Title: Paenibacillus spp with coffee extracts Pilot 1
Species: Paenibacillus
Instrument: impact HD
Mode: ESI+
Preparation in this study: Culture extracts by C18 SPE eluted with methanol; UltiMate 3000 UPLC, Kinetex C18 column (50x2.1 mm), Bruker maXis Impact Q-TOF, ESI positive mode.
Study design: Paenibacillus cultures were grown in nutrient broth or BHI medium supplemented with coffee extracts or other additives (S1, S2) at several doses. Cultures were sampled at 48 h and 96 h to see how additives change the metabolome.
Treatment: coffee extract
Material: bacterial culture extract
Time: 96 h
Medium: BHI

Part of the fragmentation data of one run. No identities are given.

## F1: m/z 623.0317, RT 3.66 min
strong (>30%): 477.9834 540.0026 558.0134 623.0308
medium (5-30%): 269.9204 289.9268 331.9401 351.9482 393.9623 413.9687 415.9639 455.9817 457.9752 475.9879 541.0045
weak (<5%): 125.9581 287.9306 290.9117 291.9222 311.9326 329.9471 333.9366 352.9339 353.9457 373.9536 395.9578 478.9816

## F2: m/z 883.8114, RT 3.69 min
strong (>30%): 173.1013 226.0977 227.0813 340.1497 344.1711 453.2411 816.7715 817.1055 817.4401
medium (5-30%): 70.0213 198.0990 199.0843 201.1005 229.0974 230.0925 245.0958 341.1535 345.1750 425.2466 454.2426 455.2537 473.2708 583.3248 635.3515 636.3477 653.3628 817.7695 818.1093

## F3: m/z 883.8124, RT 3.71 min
strong (>30%): 173.1012 226.0971 227.0836 245.0975 340.1480 344.1708 425.2449 453.2401 473.2729
medium (5-30%): 70.0213 198.0998 199.0866 200.1143 211.1211 229.1337 230.0916 341.1509 345.1738 399.1923 454.2413 474.2728 583.3209 584.3264 653.3622 661.3361 817.1063 817.4396 817.7755

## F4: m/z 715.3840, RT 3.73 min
strong (>30%): 186.0661 215.0957 229.1340
medium (5-30%): 70.0215 120.0466 130.0320 144.0501 155.0532 183.0881 187.0695 195.0881 211.0852 217.1119 230.1371 245.1111 312.1569 313.1591 340.1526 358.1650 376.2126 473.2696 487.2294 488.2298 530.2943 586.3214 587.3266 697.3732 715.3822

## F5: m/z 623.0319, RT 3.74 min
strong (>30%): 477.9846 540.0029 558.0141 623.0309
medium (5-30%): 183.1231 269.9207 271.1628 289.9284 290.9110 331.9407 351.9487 393.9613 413.9696 415.9649 455.9818 457.9767 475.9874 541.0047
weak (<5%): 287.9329 309.9365 329.9453 333.9370 349.9536 353.9436 373.9546 391.9631 395.9573

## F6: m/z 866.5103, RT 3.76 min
strong (>30%): 473.2706 474.2737
medium (5-30%): 245.1052 342.1693 376.2134 475.2769 572.3417 638.3520
weak (<5%): 120.0464 195.0888 197.1043 200.1153 217.1120 228.1140 279.1531 344.1710 360.1808

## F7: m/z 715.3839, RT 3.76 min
strong (>30%): 186.0662 215.0958 229.1344
medium (5-30%): 70.0211 120.0463 130.0322 144.0493 155.0522 183.0878 183.1233 187.0707 211.0849 217.1105 230.1365 245.1095 302.1350 312.1569 340.1536 341.1564 342.1695 358.1642 376.2105 473.2708 487.2286 488.2341 530.2938 586.3215 715.3826

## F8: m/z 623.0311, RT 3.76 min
strong (>30%): 477.9840 540.0032 558.0141 623.0318
medium (5-30%): 183.1233 211.1218 269.9200 271.1630 273.1180 287.9312 289.9283 301.1143 331.9409 351.9481 393.9616 413.9688 415.9641 455.9825 457.9792 475.9886 541.0064
weak (<5%): 125.9579 290.9113 311.9353 326.1940 352.9319 353.9463 395.9585

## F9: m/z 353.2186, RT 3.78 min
strong (>30%): 353.2172
medium (5-30%): 70.0214 84.0389 86.0549 98.9373 110.0352 112.0516 116.0363 120.0463 129.0686 130.0327 159.0605 235.1026 351.1722 351.2020
weak (<5%): 81.0285 119.0134 144.0496 165.0736 166.0331 183.1240 186.0676 194.0959 197.0825 207.0854 223.1312 231.1113 247.0696

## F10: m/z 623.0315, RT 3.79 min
strong (>30%): 477.9843 540.0029 558.0146 623.0306
medium (5-30%): 183.1238 211.1211 273.1177 289.9270 291.9222 293.1566 295.1712 301.1145 331.9418 351.9498 393.9615 413.9692 415.9652 455.9807 457.9770 475.9895 541.0037
weak (<5%): 125.9578 229.1345 269.9201 287.9308 329.9444 333.9360 373.9555

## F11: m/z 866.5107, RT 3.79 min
strong (>30%): 473.2705
medium (5-30%): 245.1027 342.1694 376.2139 474.2732 475.2750 572.3410 638.3513
weak (<5%): 120.0456 183.1234 197.1058 200.1161 228.1119 229.1357 230.0948 279.1565 296.1817 308.1832 340.1497 344.1682 360.1825 409.2398 537.2970 583.3214 639.3544 653.3671

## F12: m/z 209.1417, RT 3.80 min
strong (>30%): 123.0213 124.0290 167.0899
medium (5-30%): 125.0368 139.0915 153.0727 154.0440 166.0820 168.0935 209.1418
weak (<5%): 70.0211 98.0220 115.0199 117.0233 137.0392 138.0973 143.0306 152.0641 183.0661 183.1232

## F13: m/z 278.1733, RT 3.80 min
strong (>30%): 91.0146 105.0328 117.0348 155.0562 179.0589 191.0604 203.0617 204.0691 205.0774 218.0868 233.1116
medium (5-30%): 84.0395 115.0190 118.0386 129.0365 141.0384 178.0511 190.0522 192.0662 193.0758 206.0814 217.0786 219.0902 231.0959 234.1152 278.1733
weak (<5%): 103.0167 153.0397

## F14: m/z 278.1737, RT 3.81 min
strong (>30%): 91.0144 105.0327 117.0348 155.0561 178.0512 179.0587 191.0606 203.0620 204.0692 205.0776 218.0868 233.1118
medium (5-30%): 84.0397 103.0168 115.0186 118.0381 129.0365 141.0385 153.0401 190.0526 192.0663 193.0756 206.0813 217.0788 219.0906 234.1151 278.1731
weak (<5%): 231.0964

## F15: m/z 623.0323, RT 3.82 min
strong (>30%): 477.9846 540.0029 558.0145 623.0317
medium (5-30%): 287.9327 289.9286 290.9120 329.9464 331.9409 351.9495 353.9444 393.9617 413.9680 415.9658 455.9825 457.9791 475.9893 541.0068
weak (<5%): 125.9582 183.1236 269.9191 291.9238 352.9318 373.9547 395.9579 478.9784

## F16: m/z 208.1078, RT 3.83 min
strong (>30%): 123.0214 124.0287 167.0904
medium (5-30%): 71.9095 114.0539 117.0245 125.0376 139.0928 142.0332 143.0303 153.0716 154.0474 166.0828 168.0443 168.0928 169.0494 182.0562 183.0653 195.0591
weak (<5%): 81.0029 95.0256 97.0352 110.0413 115.0183 130.0312 149.0750 165.1081 183.1232

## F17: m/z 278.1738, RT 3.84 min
strong (>30%): 91.0145 105.0327 117.0350 155.0562 179.0590 191.0608 203.0622 204.0695 205.0777 218.0868 233.1118
medium (5-30%): 84.0396 103.0166 115.0188 118.0389 129.0368 141.0385 153.0403 178.0516 190.0524 192.0666 193.0757 206.0813 217.0794 219.0897 234.1158 278.1739
weak (<5%): 156.0594

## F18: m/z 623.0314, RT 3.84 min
strong (>30%): 477.9838 540.0035 558.0165 623.0319
medium (5-30%): 289.9286 291.9229 331.9423 351.9485 353.9447 393.9618 413.9690 415.9650 455.9808 475.9897 541.0062
weak (<5%): 269.9197 287.9323 290.9113 333.9362 373.9558 457.9771 478.9796

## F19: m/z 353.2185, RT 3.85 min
strong (>30%): 110.0336 353.2178
medium (5-30%): 70.0210 84.0399 86.0566 98.9374 103.0155 105.0317 112.0497 120.0460 121.0489 123.0072 129.0700 130.0326 136.0438 145.0699 159.0578 166.0312 175.0906 177.0786 197.1053 211.1209 231.1040 235.0906 273.1212 278.1475 351.1899
weak (<5%): 146.0321

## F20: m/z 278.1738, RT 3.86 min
strong (>30%): 91.0146 105.0329 117.0349 155.0563 178.0517 179.0587 191.0607 203.0621 204.0693 205.0777 218.0867 233.1116
medium (5-30%): 84.0396 92.0181 103.0169 115.0189 118.0380 129.0366 141.0386 190.0534 192.0663 193.0756 206.0816 217.0792 219.0908 231.0954 234.1155 278.1737

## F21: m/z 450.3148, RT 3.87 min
strong (>30%): 110.0355 135.0844 147.0864 159.0878 161.1035 175.1219 177.1003 185.1068 201.1397 215.1572 321.2434 339.2556 414.2929
medium (5-30%): 105.0320 109.0640 133.0680 145.0701 149.1019 158.0517 163.0833 163.1193 187.1214 211.1250 229.1375 239.1570 340.2597 355.2506 415.2961

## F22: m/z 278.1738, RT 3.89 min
strong (>30%): 91.0144 105.0329 117.0347 155.0563 178.0513 179.0587 191.0605 203.0616 204.0693 205.0770 218.0870 233.1121
medium (5-30%): 84.0399 103.0169 115.0187 118.0378 128.0289 129.0366 141.0381 190.0521 192.0668 193.0762 206.0798 217.0797 219.0900 231.0963 234.1157 278.1737

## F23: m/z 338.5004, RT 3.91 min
strong (>30%): 110.0351 129.0687 147.0819 244.1464
medium (5-30%): 70.0211 84.0398 86.0559 98.9389 103.0175 120.0466 130.0543 161.0774 182.0840 184.0830 217.1120 226.1072 226.1348 240.1084 248.1269 249.1137 256.9463 266.1411 274.9570 292.9700 296.1434 313.1696 323.1220 336.2390

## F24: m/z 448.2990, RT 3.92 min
strong (>30%): 159.0881 337.2401 355.2514 430.2893
medium (5-30%): 119.0510 121.0669 130.0306 135.0851 145.0706 147.0863 149.1014 157.0723 161.1046 173.1048 177.1015 185.1060 199.1231 209.1085 211.1242 213.1418 223.1283 227.1219 227.1585 229.1355 319.2291 338.2433 356.2547 412.2780

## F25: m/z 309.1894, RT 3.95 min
strong (>30%): 207.1623 309.1888
medium (5-30%): 98.9361 121.0405 130.0324 150.0859 165.1105 208.1669
weak (<5%): 84.0392 93.0306 110.0346 159.0643 162.0048 164.1029 192.0519 192.1360 193.0717 307.2625

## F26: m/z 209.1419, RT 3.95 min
strong (>30%): 125.0737
medium (5-30%): 82.0110 167.0899 209.1419
weak (<5%): 126.0767

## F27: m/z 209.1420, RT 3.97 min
strong (>30%): 125.0736
medium (5-30%): 82.0109 167.0899 209.1418
weak (<5%): 126.0765

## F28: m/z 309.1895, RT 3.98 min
strong (>30%): 207.1624
medium (5-30%): 121.0420 150.0857 164.1031 165.1111 208.1664 309.1889
weak (<5%): 192.1365 307.2601

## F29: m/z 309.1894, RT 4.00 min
strong (>30%): 207.1624 309.1892
medium (5-30%): 121.0406 150.0862 164.1027 165.1101 208.1659 307.1730
weak (<5%): 166.1141 192.1393 307.2618

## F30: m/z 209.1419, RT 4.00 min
strong (>30%): 125.0737
medium (5-30%): 82.0109 167.0901 209.1417
weak (<5%): 124.0295 126.0769 149.0769

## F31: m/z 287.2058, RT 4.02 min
strong (>30%): 81.0280 93.0302 95.0469 107.0485 109.0648 121.0666 133.0688 135.0844 147.0860 203.1562
medium (5-30%): 67.0095 79.0121 83.0447 91.0144 105.0328 110.0353 111.0450 117.0347 119.0524 123.0828 131.0518 145.0701 149.1017 159.0875 161.1038 163.1200 173.1059 215.1571

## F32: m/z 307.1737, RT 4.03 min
strong (>30%): 207.1628 307.1728
medium (5-30%): 165.1104 208.1645
weak (<5%): 110.0340 121.0429 150.0843 164.1021 192.1362

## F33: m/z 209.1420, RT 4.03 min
strong (>30%): 125.0738 169.0483 193.0510
medium (5-30%): 70.0211 82.0108 98.0218 123.0214 124.0295 154.0433 167.0331 167.0899 168.0405 185.0444 192.0441 209.1422
weak (<5%): 68.9998 83.0165 114.0567 115.0195 126.0752 138.0968 140.0167 149.0770 166.0840 170.0504 191.1297

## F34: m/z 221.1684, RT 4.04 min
strong (>30%): 190.9755 207.0092 208.9882
medium (5-30%): 67.0093 81.0282 91.0172 95.0458 98.9368 105.0328 116.9484 121.0678 132.9814 135.0592 135.0837 136.0674 169.0064 177.0755 196.9500 209.9863
weak (<5%): 110.0366 123.0821 134.9643 142.0326 188.9974 193.1448 198.9679 210.9831 214.9629

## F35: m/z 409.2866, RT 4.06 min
strong (>30%): 147.0877 159.0881 161.1038 355.2518
medium (5-30%): 95.0468 105.0324 107.0490 109.0651 119.0500 121.0667 133.0688 135.0844 145.0714 149.1016 157.0713 173.1057 175.1209 177.1021 185.1068 195.1136 199.1249 213.1414 227.1570 254.1848 329.1562 337.2391 356.2546 373.2627

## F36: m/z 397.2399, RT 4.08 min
strong (>30%): 265.1501 397.2395
medium (5-30%): 249.1768 266.1530
weak (<5%): 149.0910 233.1578 261.1779 351.2312 355.1931

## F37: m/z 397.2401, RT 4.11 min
strong (>30%): 265.1499 397.2398
medium (5-30%): 233.1579 249.1770 266.1531
weak (<5%): 110.0342 144.0490 149.0898 181.0829 234.1599 261.1786 339.1710 351.2297 352.2368 355.1917

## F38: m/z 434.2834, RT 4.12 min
strong (>30%): 370.2639 388.2750
medium (5-30%): 119.0381 120.0461 250.1978 268.2089 371.2668 389.2788 416.2731 434.2822
weak (<5%): 158.0678 265.1491 352.2521 390.2829 417.2754

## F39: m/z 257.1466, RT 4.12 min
strong (>30%): 98.9371 108.0320 121.0423 150.0858 163.0946 214.0882 215.0959 257.1469
medium (5-30%): 95.0222 107.0126 109.0374 116.9508 120.0456 122.0470 130.0325 134.9658 135.0581 147.0599 148.0681 149.0779 151.0908 155.9470 199.0624 201.0799 213.0808 216.0976 216.1414 242.1216

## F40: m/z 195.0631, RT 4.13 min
strong (>30%): 138.0346
medium (5-30%): 83.0189 109.0022 110.0348 123.0087 195.0628
weak (<5%): 124.0776 139.0369 154.0444

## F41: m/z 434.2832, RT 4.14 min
strong (>30%): 370.2636 388.2753 389.2789
medium (5-30%): 119.0382 120.0455 250.1978 268.2099 371.2673 416.2716 434.2828
weak (<5%): 103.0166 130.0326 352.2499 390.2801

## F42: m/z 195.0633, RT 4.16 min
strong (>30%): 138.0343
medium (5-30%): 83.0194 109.0039 110.0352 123.0088 195.0632
weak (<5%): 132.9261 139.0368 154.0442

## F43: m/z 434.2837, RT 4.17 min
strong (>30%): 370.2632 388.2749
medium (5-30%): 119.0379 120.0458 268.2093 371.2658 389.2783 390.2834 416.2722 434.2813
weak (<5%): 105.0321 250.1961 352.2511 360.2762

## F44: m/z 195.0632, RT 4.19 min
strong (>30%): 138.0344
medium (5-30%): 83.0188 110.0350 123.0092 139.0366 195.0621
weak (<5%): 70.0213 109.0030 154.0461

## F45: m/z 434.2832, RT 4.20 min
strong (>30%): 370.2637 388.2753 389.2784
medium (5-30%): 110.0360 119.0395 120.0452 352.2522 371.2671 434.2817
weak (<5%): 70.0203 86.0569 91.0148 105.0320 130.0320 250.1984 252.9500 268.2088 390.2853 416.2708

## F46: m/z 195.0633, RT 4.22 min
strong (>30%): 138.0343
medium (5-30%): 83.0188 109.0030 110.0349 123.0094 195.0635
weak (<5%): 98.0214 150.9384 154.0431

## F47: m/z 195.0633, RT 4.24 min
strong (>30%): 138.0347
medium (5-30%): 83.0191 110.0354 123.0086 139.0375 195.0635
weak (<5%): 98.0223 109.0028 150.9397 154.0438

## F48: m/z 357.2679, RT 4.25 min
strong (>30%): 95.0457 98.9362 105.0328 107.0487 119.0512 121.0665 133.0686 135.0848 145.0713 147.0860 149.1015 159.0878 161.1046 175.1211 357.2657
medium (5-30%): 79.0122 81.0276 109.0659 110.0355 163.1196 173.1042 189.1385 215.1569 217.1738 221.1301 256.9427 275.1831 292.9718

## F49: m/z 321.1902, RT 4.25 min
strong (>30%): 321.1889
medium (5-30%): 91.0162 110.0361 120.0463
weak (<5%): 70.0213 84.0384 86.0558 95.0112 104.9553 129.0717 130.9688 136.0423 144.0496 148.9944 231.1052 263.1443 319.2104

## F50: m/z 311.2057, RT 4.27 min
strong (>30%): 105.0328 209.0939
medium (5-30%): 110.0352 153.0246 191.0826 210.0993 237.0918
weak (<5%): 79.0114 103.0183 111.0095 181.0986 207.1599

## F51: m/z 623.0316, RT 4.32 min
strong (>30%): 477.9840 540.0035 558.0148 623.0318
medium (5-30%): 269.9194 289.9278 290.9128 291.9208 311.9338 329.9459 331.9416 333.9365 351.9507 353.9445 393.9619 413.9690 415.9658 455.9810 457.9759 475.9878 541.0068
weak (<5%): 125.9577 287.9319 349.9534 352.9343 373.9533 478.9853 559.0181
